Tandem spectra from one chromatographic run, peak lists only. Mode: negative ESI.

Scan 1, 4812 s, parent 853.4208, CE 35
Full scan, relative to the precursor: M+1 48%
mz,intensity
397.2280,85
447.4279,112
547.2072,501
686.7818,88
719.5480,79
735.4594,151
736.2714,256
738.0297,177
763.2033,100
766.5270,112
775.3619,311
777.5452,103
793.1340,175
795.6402,383
801.4171,96
809.4828,999
811.1664,238
819.3558,262
823.6151,132
825.8823,127
827.2830,103
837.4374,661

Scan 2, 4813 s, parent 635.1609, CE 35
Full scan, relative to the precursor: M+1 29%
mz,intensity
260.0886,25
284.1761,254
285.1273,25
299.1448,999
305.1363,26
326.0554,33
341.2224,26
371.3422,20
389.0152,25
462.0942,44
473.2739,110
503.1400,75
553.5396,27
559.7542,27
572.1901,31
575.2154,331
589.4135,62
593.2527,304
617.1683,21

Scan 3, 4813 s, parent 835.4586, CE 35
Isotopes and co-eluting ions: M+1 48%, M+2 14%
mz,intensity
251.2338,61
260.2386,166
261.2775,116
286.1756,34
303.2209,76
304.3537,38
321.3266,519
322.2724,351
347.3350,22
355.2789,42
581.3063,35
604.1931,57
763.0025,45
773.8978,87
774.7381,35
776.4676,90
790.3157,72
792.4670,46
799.5833,22
800.5696,25
806.5148,32
818.4703,999

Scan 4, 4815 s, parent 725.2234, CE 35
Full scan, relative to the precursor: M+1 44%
mz,intensity
369.1932,20
517.2714,123
531.1548,999
549.3416,74
665.0857,26
679.2391,47
685.6534,30
698.3764,44
704.5893,22
707.4557,20

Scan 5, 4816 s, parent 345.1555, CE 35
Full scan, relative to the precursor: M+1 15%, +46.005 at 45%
mz,intensity
100.9025,28
133.0469,40
143.1477,25
147.0594,65
161.0003,495
183.0738,999
191.0780,24
217.0394,36
264.2081,48
281.1814,56
282.2622,39
283.2481,98
295.1922,73
299.2095,31
300.9295,461
315.2256,52
317.1520,54
326.3270,150
327.2673,500

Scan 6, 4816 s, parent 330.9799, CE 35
mz,intensity
181.0052,22
287.1351,102
291.2966,34
303.2619,23
312.2720,95
313.3302,999
314.3465,21
315.2928,29
316.2385,33

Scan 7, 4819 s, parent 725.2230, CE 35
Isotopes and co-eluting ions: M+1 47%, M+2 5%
mz,intensity
369.0506,40
487.3365,26
517.2075,75
531.2338,999
549.1524,40

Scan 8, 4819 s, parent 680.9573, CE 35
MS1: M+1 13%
mz,intensity
211.2089,225
231.2506,82
234.0056,175
295.1537,131
319.1458,117
430.2205,161
431.1104,160
432.2189,114
465.4640,86
481.0922,134
519.3376,123
537.4423,97
541.1295,256
587.7797,98
620.1655,84
636.1865,999
637.2276,380
640.1777,95
660.9789,98
663.6089,161
665.1124,197
666.3502,95

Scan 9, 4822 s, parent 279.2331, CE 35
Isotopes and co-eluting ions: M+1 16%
mz,intensity
96.9255,70
137.0879,36
147.0945,35
192.8184,42
207.2083,121
217.1681,23
218.8425,76
224.2028,47
231.1909,34
233.0901,35
235.0505,125
237.2823,103
247.1038,25
249.1256,48
251.1553,115
261.3097,999
262.9479,114

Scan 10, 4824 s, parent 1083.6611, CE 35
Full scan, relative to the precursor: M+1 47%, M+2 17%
mz,intensity
477.4362,590
563.2858,562
809.0649,921
845.8674,204
888.9093,490
889.5803,999
892.2994,299
913.8162,691
1063.0793,227

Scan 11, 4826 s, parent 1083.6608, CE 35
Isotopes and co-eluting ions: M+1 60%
mz,intensity
446.9695,143
563.3030,326
564.1218,999
723.4338,181
889.6471,328
931.1085,181
949.0884,426
980.5083,169
1062.8884,181

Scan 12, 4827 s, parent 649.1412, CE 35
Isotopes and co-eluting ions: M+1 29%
mz,intensity
455.4041,35
485.3254,24
495.7979,33
504.4908,28
505.5578,31
531.4525,41
559.4664,38
562.1768,24
564.1815,162
564.8953,48
565.5871,30
588.0164,51
602.4161,42
603.3840,60
605.1622,999
607.1130,33
609.1689,31
610.1728,33
625.4766,40

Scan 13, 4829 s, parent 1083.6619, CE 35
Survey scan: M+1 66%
mz,intensity
563.2957,999
565.0652,346
626.0776,346
758.4932,651
824.8817,346
889.7592,347
978.4631,462
1040.1711,587
1048.1941,853

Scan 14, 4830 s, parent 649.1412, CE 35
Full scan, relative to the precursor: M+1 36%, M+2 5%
mz,intensity
342.0508,21
504.2555,91
505.2950,33
564.1373,124
565.5875,31
587.6371,26
589.0883,112
590.2699,39
603.6519,74
605.2272,999
606.0135,57
609.6210,46
629.0471,23
630.8799,36
631.6536,28

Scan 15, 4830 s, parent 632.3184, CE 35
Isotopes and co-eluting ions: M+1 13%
mz,intensity
200.9512,57
290.1627,65
337.0917,78
394.1701,96
462.9964,107
488.1287,95
501.9570,109
513.5163,68
544.2496,188
545.2869,75
564.0765,999
572.4736,212
586.3548,160
587.4108,225
588.0350,68
588.8421,96
595.9721,75
596.6959,78
600.5143,86
606.2438,61
613.8172,322
614.5048,200

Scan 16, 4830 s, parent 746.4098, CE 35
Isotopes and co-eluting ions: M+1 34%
mz,intensity
255.1978,364
413.3012,76
415.4592,74
465.1730,48
483.1813,40
485.1161,55
485.8487,57
489.4529,180
490.3140,80
507.5183,287
508.4121,430
509.2264,999
510.2460,332
545.3987,61
574.2446,52
639.5215,80
643.2338,75
681.0231,117
682.0652,657
699.1114,76
705.9246,47
727.8841,76

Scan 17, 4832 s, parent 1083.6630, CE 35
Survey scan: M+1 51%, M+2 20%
mz,intensity
499.2033,999
564.2742,630
754.6340,233
947.6346,755
982.9834,325
1000.0046,726
1023.8311,990
1041.0791,325

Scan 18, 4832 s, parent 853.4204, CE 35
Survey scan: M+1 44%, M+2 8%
mz,intensity
245.2285,58
331.2511,92
353.2704,76
587.5374,61
637.2155,80
675.5322,65
699.5757,87
705.0327,260
710.0604,70
711.0865,104
734.6373,63
735.3858,123
749.0790,68
753.3056,63
761.3873,126
763.6119,58
775.3032,218
793.3577,170
809.4274,74
817.4123,192
823.4276,999
835.4510,712

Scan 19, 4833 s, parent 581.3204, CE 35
mz,intensity
168.8376,65
219.0476,64
280.9859,690
291.2144,96
319.0085,113
330.8915,609
381.0710,184
383.1799,88
431.2211,87
433.2894,223
496.9562,120
501.3786,133
503.8424,241
504.4551,999
508.4913,83
519.4291,70
521.5159,349
535.1751,475
537.0724,571
561.0712,122
562.8933,574
563.5786,135

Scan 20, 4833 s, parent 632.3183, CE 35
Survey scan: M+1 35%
mz,intensity
279.0345,128
280.3439,187
349.9714,99
387.4209,166
416.4714,178
442.3309,183
482.0811,114
504.2314,99
532.1578,106
536.4316,99
548.2789,158
554.2631,129
560.3494,164
563.8229,410
564.4693,999
572.0792,634
580.3826,121
586.0303,215
590.4494,201
596.1099,146
604.6376,121
614.6644,107

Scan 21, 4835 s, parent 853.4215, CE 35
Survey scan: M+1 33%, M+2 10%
mz,intensity
340.0394,98
487.4901,166
578.9711,331
594.4973,128
630.9932,237
679.5931,91
705.5311,224
706.5711,91
719.3588,98
734.9799,370
735.7756,115
773.3657,178
775.3229,369
781.8350,162
791.5192,578
805.1790,117
805.8094,172
807.7237,128
817.1553,429
818.7600,110
823.3161,980
835.2180,999

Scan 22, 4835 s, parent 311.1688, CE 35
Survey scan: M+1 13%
mz,intensity
170.0631,60
182.9596,999
184.0332,117
197.0383,82
197.9440,20
211.9868,47
225.1465,41
239.1808,22
247.2852,31
255.0695,21
265.0560,27
267.2953,54
268.2161,43
269.3155,22
293.2865,224

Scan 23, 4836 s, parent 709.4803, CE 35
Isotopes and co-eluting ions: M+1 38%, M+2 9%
mz,intensity
279.2836,999
280.3035,275
447.2565,116
448.3970,55
643.2742,37
649.9621,32
663.9304,178
692.2985,39

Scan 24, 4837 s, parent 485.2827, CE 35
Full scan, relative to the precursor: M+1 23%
mz,intensity
153.0500,25
255.2741,117
280.1602,380
281.2577,68
372.2798,41
386.1608,62
413.3362,63
414.3873,42
421.3358,418
422.4525,196
427.3807,104
428.3056,205
429.3940,335
430.4079,120
441.1225,26
449.2350,21
455.3432,56
467.3663,86
469.2826,999
470.3613,567
471.4602,84

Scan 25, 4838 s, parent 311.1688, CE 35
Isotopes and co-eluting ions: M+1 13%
mz,intensity
170.0622,64
183.0100,999
184.0127,112
197.0414,69
212.1417,20
225.0706,48
226.0632,24
239.0216,21
253.2337,25
265.3186,31
267.3098,53
268.2376,41
293.2470,188

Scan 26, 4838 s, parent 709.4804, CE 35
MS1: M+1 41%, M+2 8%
mz,intensity
279.2040,999
280.2126,335
430.3452,32
447.1865,98
448.2140,123
646.0197,24
647.3044,33
650.1342,93
664.0417,87
672.2743,25

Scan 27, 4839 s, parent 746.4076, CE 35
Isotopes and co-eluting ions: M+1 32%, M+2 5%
mz,intensity
280.1787,275
281.3191,178
409.1522,86
415.1678,223
483.7299,63
507.3390,379
508.3182,838
509.3101,999
510.5421,445
612.6301,59
655.0429,71
669.5173,64
674.8556,69
681.1978,114
682.0208,929
688.3152,53
696.3759,57
700.0370,129
710.4879,87
726.5344,85
728.5085,53
737.0404,67

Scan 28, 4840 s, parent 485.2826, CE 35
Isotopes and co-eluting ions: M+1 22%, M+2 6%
mz,intensity
255.2713,57
256.2421,102
257.2939,42
280.1078,457
281.2156,60
386.2989,49
413.4887,67
421.3583,458
422.3513,129
427.4287,96
428.2837,231
429.2885,387
430.2244,82
441.3838,23
455.3215,66
467.1602,47
469.3046,999
470.3058,644
471.4173,73

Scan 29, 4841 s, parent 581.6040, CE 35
mz,intensity
168.8251,148
269.1547,322
281.0963,486
319.0782,107
332.2954,122
339.3573,329
381.0709,534
407.2550,105
427.6733,105
431.1700,174
489.1837,140
492.7485,117
504.2802,999
505.2712,139
512.8179,143
523.5757,144
535.5328,207
537.3875,492
538.5798,163
540.7846,100
545.1360,112
563.1826,620

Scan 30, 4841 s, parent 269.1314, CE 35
mz,intensity
116.8717,25
149.0350,227
151.0776,117
152.0342,27
181.0502,131
182.0488,28
183.1132,111
184.9958,30
197.2491,74
200.9839,256
207.2556,50
224.1810,48
225.0646,999
226.0177,68
227.1368,152
241.1332,64
251.2208,177

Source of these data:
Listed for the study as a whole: Petroselinum crispum, blank sample
Acquired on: LTQ-FT (Thermo Fisher Scientific)
This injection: cultivar: Paramount; treatment: greenhouse grown; tissue: shoot; organism: Petroselinum crispum
Project: LC-MS analysis of parsley
Repository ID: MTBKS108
